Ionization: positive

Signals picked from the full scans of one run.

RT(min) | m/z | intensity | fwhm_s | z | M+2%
2.80 | 1123.862 | 1.0e5 | 9 | - | -
2.80 | 1140.035 | 6.8e4 | 9 | 3 | -
2.82 | 1144.064 | 1.4e5 | 9 | - | -
2.82 | 1141.365 | 1.3e5 | 6 | - | -
2.82 | 1114.833 | 1.2e5 | 9 | - | -
2.82 | 1146.827 | 1.2e5 | 9 | - | -
2.82 | 1126.866 | 1.0e5 | 9 | - | -
2.82 | 1131.864 | 9.9e4 | 9 | - | -
2.82 | 1117.572 | 9.8e4 | 9 | - | -
2.82 | 1114.660 | 9.3e4 | 9 | - | -
2.82 | 1127.850 | 9.0e4 | 9 | - | -
2.82 | 1139.576 | 8.0e4 | 9 | - | -
2.82 | 1118.362 | 7.9e4 | 9 | - | -
2.82 | 1100.840 | 6.9e4 | 9 | - | -
2.83 | 1137.874 | 1.5e5 | 9 | - | -
2.83 | 1134.851 | 1.1e5 | 9 | - | -
2.83 | 1117.043 | 9.4e4 | 9 | - | -
2.83 | 1121.837 | 7.2e4 | 3 | - | -
2.84 | 1130.314 | 2.1e5 | 9 | - | -
2.84 | 1111.855 | 1.1e5 | 9 | - | -
2.84 | 1147.859 | 1.0e5 | 9 | - | -
2.84 | 1115.030 | 9.0e4 | 9 | 1 | -
2.94 | 1161.907 | 6.5e4 | 4 | - | -
2.98 | 1179.805 | 1.1e5 | 4 | - | -
